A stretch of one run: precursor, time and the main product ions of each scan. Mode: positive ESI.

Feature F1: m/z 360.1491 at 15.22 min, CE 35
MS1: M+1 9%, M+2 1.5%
Peak m/z | I
---: | ---:
325.7688 | 100
343.8876 | 89
343.0652 | 77
324.9169 | 24
307.8587 | 20
198.0871 | 10
283.0161 | 8
297.0030 | 7
254.9906 | 6
288.8087 | 5

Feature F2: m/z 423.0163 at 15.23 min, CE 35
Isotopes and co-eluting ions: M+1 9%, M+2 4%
Peak m/z | I
---: | ---:
405.1148 | 100
387.1517 | 17
317.2321 | 8
361.1507 | 6
215.0966 | 4
260.1803 | 2

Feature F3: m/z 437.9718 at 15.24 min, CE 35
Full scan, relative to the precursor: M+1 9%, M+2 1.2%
Peak m/z | I
---: | ---:
393.9907 | 100
419.0800 | 12
420.0713 | 7

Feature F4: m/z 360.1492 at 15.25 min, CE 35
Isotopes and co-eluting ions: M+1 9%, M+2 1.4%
Peak m/z | I
---: | ---:
343.2441 | 100
325.8628 | 98
343.9740 | 65
325.2054 | 56
254.8238 | 18
229.0042 | 9
320.0182 | 8
179.9690 | 8
301.1990 | 7
146.9743 | 6

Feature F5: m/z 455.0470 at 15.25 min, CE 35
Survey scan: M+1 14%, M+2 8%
Peak m/z | I
---: | ---:
437.0905 | 100
349.1379 | 14
419.0911 | 10
393.1105 | 6
319.0081 | 3
351.0166 | 3
409.0526 | 2

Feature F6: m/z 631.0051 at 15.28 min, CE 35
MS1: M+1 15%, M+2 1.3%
Peak m/z | I
---: | ---:
439.1044 | 100
423.2250 | 8
421.1021 | 6
348.9518 | 2

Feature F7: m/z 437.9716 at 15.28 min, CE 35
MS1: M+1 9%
Peak m/z | I
---: | ---:
393.9710 | 100
418.9925 | 8
420.0377 | 5

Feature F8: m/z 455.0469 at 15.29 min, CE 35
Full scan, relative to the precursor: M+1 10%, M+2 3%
Peak m/z | I
---: | ---:
437.0847 | 100
349.1331 | 14
419.1525 | 12
393.1148 | 8
351.0869 | 3
262.9735 | 3
409.0896 | 2

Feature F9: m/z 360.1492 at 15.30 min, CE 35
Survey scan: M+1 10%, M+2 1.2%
Peak m/z | I
---: | ---:
343.0633 | 100
325.3566 | 91
344.0331 | 79
326.0730 | 46
289.8987 | 22
147.0587 | 14
280.2310 | 13
211.1185 | 12
307.9114 | 12
225.2535 | 10

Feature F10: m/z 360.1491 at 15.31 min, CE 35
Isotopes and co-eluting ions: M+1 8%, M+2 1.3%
Peak m/z | I
---: | ---:
342.9092 | 100
325.0543 | 86
289.0127 | 19
306.9670 | 12
198.1204 | 11
342.0537 | 10
179.9999 | 8
276.9825 | 7
162.8577 | 5
126.8844 | 4

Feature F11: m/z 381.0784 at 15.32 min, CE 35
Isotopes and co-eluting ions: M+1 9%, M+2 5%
Peak m/z | I
---: | ---:
219.0442 | 100
200.9607 | 86
362.9972 | 40
251.1621 | 8
252.1650 | 6
336.2945 | 4
233.1796 | 3
345.1258 | 3
234.0061 | 3
284.9827 | 2

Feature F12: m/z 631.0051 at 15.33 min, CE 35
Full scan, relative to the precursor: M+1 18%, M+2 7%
Peak m/z | I
---: | ---:
439.0120 | 100
423.2576 | 4
363.0647 | 3
421.1875 | 2

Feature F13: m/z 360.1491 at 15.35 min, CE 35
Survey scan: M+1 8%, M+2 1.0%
Peak m/z | I
---: | ---:
325.0384 | 100
342.9392 | 87
324.3741 | 28
288.9601 | 18
306.8102 | 15
342.3039 | 13
276.3405 | 6
179.9736 | 6
198.0384 | 5
277.0326 | 5

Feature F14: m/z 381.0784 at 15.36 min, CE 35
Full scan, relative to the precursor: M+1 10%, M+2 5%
Peak m/z | I
---: | ---:
201.0128 | 100
219.0431 | 81
363.0614 | 61
251.1619 | 11
345.0841 | 10
275.1292 | 10
336.0500 | 5
234.0542 | 3
344.1800 | 2

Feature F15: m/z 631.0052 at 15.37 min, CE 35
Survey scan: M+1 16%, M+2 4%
Peak m/z | I
---: | ---:
439.0351 | 100
423.1360 | 11
420.9591 | 4
613.9212 | 3

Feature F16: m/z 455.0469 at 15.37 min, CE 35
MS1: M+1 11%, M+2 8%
Peak m/z | I
---: | ---:
437.0496 | 100
349.1719 | 15
419.1715 | 9
393.1422 | 7
351.1281 | 4
319.0825 | 3
307.0490 | 2
323.0643 | 2

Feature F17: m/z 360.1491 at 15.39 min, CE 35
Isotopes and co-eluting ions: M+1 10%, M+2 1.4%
Peak m/z | I
---: | ---:
324.8416 | 100
342.9427 | 87
288.9391 | 10
306.8462 | 10
342.0066 | 9
180.0321 | 6
198.1164 | 5
306.1691 | 3
126.9312 | 3
162.8457 | 3

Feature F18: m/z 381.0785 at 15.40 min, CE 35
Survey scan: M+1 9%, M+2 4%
Peak m/z | I
---: | ---:
362.9107 | 100
218.9985 | 96
201.0190 | 93
336.0790 | 16
319.0465 | 14
275.1034 | 11
251.1462 | 7
337.0965 | 7
234.0982 | 6
321.1153 | 3

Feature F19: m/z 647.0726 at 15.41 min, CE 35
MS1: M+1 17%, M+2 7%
Peak m/z | I
---: | ---:
439.0646 | 100
456.1423 | 82
440.0496 | 57
455.1003 | 19
500.3267 | 9
612.1812 | 7
422.1240 | 4

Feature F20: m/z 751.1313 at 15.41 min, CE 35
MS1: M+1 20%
Peak m/z | I
---: | ---:
559.0105 | 100
397.1046 | 94
276.9643 | 22
588.9344 | 22
336.9892 | 6
570.9705 | 5
557.7532 | 3
498.9772 | 3

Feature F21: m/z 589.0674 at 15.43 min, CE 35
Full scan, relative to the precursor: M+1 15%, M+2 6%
Peak m/z | I
---: | ---:
427.1205 | 100
408.9742 | 63
366.9818 | 22
396.9694 | 21
306.9414 | 20
391.0851 | 12
277.0006 | 10
336.9323 | 9
544.1578 | 4
319.0361 | 4

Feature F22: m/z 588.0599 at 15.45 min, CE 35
Peak m/z | I
---: | ---:
544.1733 | 100
425.0926 | 56
426.0908 | 29
407.0542 | 29
395.2495 | 28
382.1617 | 21
408.0320 | 20
365.1369 | 8
305.1031 | 7
570.0300 | 7

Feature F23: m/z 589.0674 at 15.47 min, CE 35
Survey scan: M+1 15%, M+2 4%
Peak m/z | I
---: | ---:
427.0184 | 100
409.0654 | 63
367.0004 | 24
307.0226 | 19
397.0417 | 18
391.0922 | 13
277.0311 | 11
544.1777 | 7
336.8432 | 7
570.8177 | 6

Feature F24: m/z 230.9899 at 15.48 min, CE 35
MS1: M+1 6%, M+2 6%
Peak m/z | I
---: | ---:
213.0572 | 100
142.9680 | 95
183.9529 | 89
167.9263 | 57
184.8290 | 40
212.1071 | 33
216.0824 | 30
141.9176 | 28
214.1802 | 22
158.9695 | 20

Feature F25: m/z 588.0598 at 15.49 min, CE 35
Peak m/z | I
---: | ---:
544.1516 | 100
425.0034 | 65
407.1432 | 35
426.0618 | 34
395.1124 | 32
382.0695 | 15
408.0978 | 15
275.1173 | 11
396.1168 | 9
365.9479 | 8

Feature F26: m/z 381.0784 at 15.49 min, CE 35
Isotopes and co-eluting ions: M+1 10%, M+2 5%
Peak m/z | I
---: | ---:
253.1176 | 100
364.1115 | 24
201.0207 | 20
219.1217 | 12
235.2088 | 10
307.1382 | 8
202.0405 | 8
242.0504 | 7
220.0501 | 5
215.8866 | 5

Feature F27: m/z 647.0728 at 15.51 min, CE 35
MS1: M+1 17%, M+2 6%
Peak m/z | I
---: | ---:
439.0063 | 100
455.1110 | 76
421.0281 | 9
394.7831 | 2

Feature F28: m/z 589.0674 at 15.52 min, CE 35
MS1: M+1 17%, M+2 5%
Peak m/z | I
---: | ---:
427.0148 | 100
409.0328 | 64
367.0074 | 25
397.0568 | 23
306.9885 | 19
391.0952 | 13
276.9821 | 11
336.8537 | 8
571.0591 | 7
426.0431 | 6

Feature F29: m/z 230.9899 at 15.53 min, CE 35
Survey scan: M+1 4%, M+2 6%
Peak m/z | I
---: | ---:
183.8713 | 100
143.0373 | 58
213.1020 | 55
212.1284 | 46
142.0259 | 41
185.1161 | 36
167.9435 | 35
216.0516 | 24
214.1536 | 18
113.9362 | 17

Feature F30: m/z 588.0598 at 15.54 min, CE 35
Peak m/z | I
---: | ---:
544.0390 | 100
425.0316 | 61
425.9661 | 59
395.0889 | 29
407.0956 | 26
408.1027 | 19
382.0407 | 15
365.0377 | 12
305.0610 | 11
390.1414 | 10

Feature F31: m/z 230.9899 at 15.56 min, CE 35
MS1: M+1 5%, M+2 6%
Peak m/z | I
---: | ---:
183.9872 | 100
211.9968 | 60
213.0544 | 57
143.0221 | 55
167.9396 | 43
184.9546 | 39
142.0148 | 34
216.0543 | 34
113.8578 | 16
158.9431 | 16

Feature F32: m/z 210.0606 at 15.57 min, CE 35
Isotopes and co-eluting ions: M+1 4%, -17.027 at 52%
Peak m/z | I
---: | ---:
192.8713 | 100
174.8974 | 6

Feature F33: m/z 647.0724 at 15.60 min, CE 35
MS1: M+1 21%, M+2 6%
Peak m/z | I
---: | ---:
439.0668 | 100
455.1860 | 55
322.9204 | 4
541.8334 | 4
351.1276 | 3
610.1885 | 3
436.9254 | 2

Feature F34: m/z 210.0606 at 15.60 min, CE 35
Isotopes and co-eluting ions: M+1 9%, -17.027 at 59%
Peak m/z | I
---: | ---:
192.8632 | 100
174.8918 | 6

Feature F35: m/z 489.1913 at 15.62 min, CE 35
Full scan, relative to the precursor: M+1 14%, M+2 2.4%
Peak m/z | I
---: | ---:
378.2546 | 100
471.2262 | 71
147.0633 | 59
249.0305 | 53

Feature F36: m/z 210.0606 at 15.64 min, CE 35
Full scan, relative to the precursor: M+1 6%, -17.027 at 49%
Peak m/z | I
---: | ---:
192.8600 | 100
174.9706 | 7

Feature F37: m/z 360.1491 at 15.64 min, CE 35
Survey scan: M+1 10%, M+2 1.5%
Peak m/z | I
---: | ---:
325.9924 | 100
343.1218 | 66
344.0454 | 42
325.1603 | 19
211.0737 | 12
255.0338 | 9
338.0915 | 7
272.7535 | 6
181.0999 | 5
289.0408 | 5

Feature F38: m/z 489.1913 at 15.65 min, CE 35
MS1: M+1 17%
Peak m/z | I
---: | ---:
146.9146 | 100
365.2895 | 78
337.2316 | 56
174.8028 | 52

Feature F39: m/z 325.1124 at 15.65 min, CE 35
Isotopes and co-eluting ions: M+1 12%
Peak m/z | I
---: | ---:
268.1535 | 100
269.1468 | 19
212.1658 | 3
220.2031 | 2
288.9436 | 2

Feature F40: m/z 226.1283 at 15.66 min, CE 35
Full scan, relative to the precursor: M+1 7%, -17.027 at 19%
Peak m/z | I
---: | ---:
208.7870 | 100
162.8791 | 11
180.0389 | 5

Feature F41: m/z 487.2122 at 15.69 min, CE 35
Peak m/z | I
---: | ---:
373.3350 | 100
471.4492 | 48
395.2561 | 30
327.1472 | 29

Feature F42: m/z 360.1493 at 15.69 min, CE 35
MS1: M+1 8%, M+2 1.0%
Peak m/z | I
---: | ---:
343.9267 | 100
342.9737 | 98
325.8761 | 73
324.9509 | 61
284.9388 | 17
274.2156 | 16
277.7654 | 12
182.9522 | 10
152.1329 | 10
280.2168 | 8

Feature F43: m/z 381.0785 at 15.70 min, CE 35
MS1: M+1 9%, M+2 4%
Peak m/z | I
---: | ---:
253.1680 | 100
364.0753 | 51
201.0225 | 34
219.0391 | 30
338.0727 | 29
218.2193 | 15
234.9835 | 13
181.1208 | 12
202.1423 | 12
235.9171 | 9

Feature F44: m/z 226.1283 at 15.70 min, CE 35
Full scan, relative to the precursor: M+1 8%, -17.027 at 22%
Peak m/z | I
---: | ---:
162.9470 | 100
180.0818 | 47
210.0049 | 12
190.9625 | 12
144.9904 | 5
184.9502 | 4
164.1533 | 4
182.1413 | 3
120.0579 | 3
199.0610 | 3

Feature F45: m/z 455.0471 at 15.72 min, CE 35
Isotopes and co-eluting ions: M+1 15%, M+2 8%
Peak m/z | I
---: | ---:
437.0182 | 100
349.1264 | 15
419.1011 | 11
393.1200 | 7
351.0953 | 3
409.2198 | 2
307.0754 | 2
262.9919 | 2

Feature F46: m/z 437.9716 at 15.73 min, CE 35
Peak m/z | I
---: | ---:
394.0228 | 100
420.1462 | 3
419.0411 | 3
392.1482 | 2

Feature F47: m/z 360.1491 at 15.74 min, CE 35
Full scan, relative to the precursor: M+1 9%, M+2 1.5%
Peak m/z | I
---: | ---:
343.0600 | 100
344.0266 | 50
326.0046 | 37
325.2605 | 13
315.0213 | 13
271.0052 | 12
272.9813 | 10
251.1615 | 9
180.9108 | 8
228.2370 | 7

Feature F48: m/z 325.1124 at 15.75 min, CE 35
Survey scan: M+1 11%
Peak m/z | I
---: | ---:
268.1480 | 100
269.1738 | 19
212.0495 | 4
220.1582 | 2
289.0594 | 2

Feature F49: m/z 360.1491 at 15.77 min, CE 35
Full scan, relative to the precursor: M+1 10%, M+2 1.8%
Peak m/z | I
---: | ---:
324.9394 | 100
342.7906 | 82
324.1665 | 11
306.8469 | 11
289.0981 | 9
198.0776 | 6
180.0673 | 5
276.8573 | 4
258.9693 | 3
162.9454 | 2

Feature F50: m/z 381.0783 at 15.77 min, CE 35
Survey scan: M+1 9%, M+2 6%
Peak m/z | I
---: | ---:
362.9890 | 100
219.0199 | 51
200.9187 | 50
336.0096 | 24
337.0275 | 17
345.1213 | 15
275.0084 | 11
318.9365 | 7
246.9901 | 4

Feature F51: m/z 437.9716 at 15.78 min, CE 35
Peak m/z | I
---: | ---:
394.0507 | 100
392.0448 | 5
419.9867 | 3

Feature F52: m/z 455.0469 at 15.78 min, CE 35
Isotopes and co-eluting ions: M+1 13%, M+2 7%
Peak m/z | I
---: | ---:
437.0277 | 100
349.0209 | 15
419.0899 | 10
393.0912 | 7
351.0255 | 5
409.1104 | 4
318.9977 | 3
306.9486 | 3
262.9809 | 3

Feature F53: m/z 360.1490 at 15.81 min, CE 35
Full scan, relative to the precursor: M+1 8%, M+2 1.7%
Peak m/z | I
---: | ---:
342.9628 | 100
325.0197 | 98
324.3966 | 26
288.8603 | 15
306.7167 | 11
162.9109 | 8
342.3510 | 7
341.7131 | 6
179.8831 | 6
198.0074 | 4

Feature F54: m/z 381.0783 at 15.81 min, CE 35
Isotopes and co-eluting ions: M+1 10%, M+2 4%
Peak m/z | I
---: | ---:
363.0179 | 100
219.0412 | 43
200.9781 | 38
336.9570 | 23
336.0851 | 21
345.0752 | 11
319.0364 | 8
275.0384 | 6
247.0247 | 5
251.1462 | 3

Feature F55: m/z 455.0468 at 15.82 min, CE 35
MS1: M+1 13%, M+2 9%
Peak m/z | I
---: | ---:
437.1245 | 100
349.0631 | 13
419.1854 | 12
393.1232 | 9
307.0630 | 4
351.1198 | 4
319.0621 | 2
409.0158 | 2

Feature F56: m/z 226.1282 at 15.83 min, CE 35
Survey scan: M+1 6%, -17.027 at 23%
Peak m/z | I
---: | ---:
208.9784 | 100
162.9932 | 9
180.0643 | 5
190.9731 | 2

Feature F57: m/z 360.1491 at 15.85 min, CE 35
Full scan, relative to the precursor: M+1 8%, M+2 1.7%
Peak m/z | I
---: | ---:
342.8230 | 100
324.9282 | 97
324.2062 | 18
288.9172 | 15
306.9047 | 10
180.1058 | 5
276.8762 | 5
198.0697 | 5
162.8428 | 4
258.8258 | 3

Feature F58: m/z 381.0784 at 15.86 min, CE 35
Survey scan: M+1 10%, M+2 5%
Peak m/z | I
---: | ---:
363.0423 | 100
201.0016 | 38
218.9589 | 37
335.9614 | 30
337.0019 | 23
275.0799 | 14
344.9570 | 11
319.0423 | 9
276.9442 | 3

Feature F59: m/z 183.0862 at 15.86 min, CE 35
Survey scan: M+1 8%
Peak m/z | I
---: | ---:
164.9468 | 100
146.9331 | 65
128.9825 | 13
141.8953 | 6
159.9602 | 4
68.9305 | 4
98.9660 | 3
110.9812 | 3

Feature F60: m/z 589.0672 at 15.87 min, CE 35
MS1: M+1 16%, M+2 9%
Peak m/z | I
---: | ---:
427.0687 | 100
409.1183 | 60
367.0225 | 20
396.9916 | 19
307.0173 | 17
336.8967 | 10
277.0020 | 10
391.0294 | 9
571.0770 | 7
544.1899 | 4

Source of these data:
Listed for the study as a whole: Petroselinum crispum, blank sample
Mass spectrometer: LTQ-FT (Thermo Fisher Scientific)
Run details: tissue: root; organism: Petroselinum crispum; treatment: cultivation shelf grown, 34S labeled
Data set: LC-MS analysis of parsley
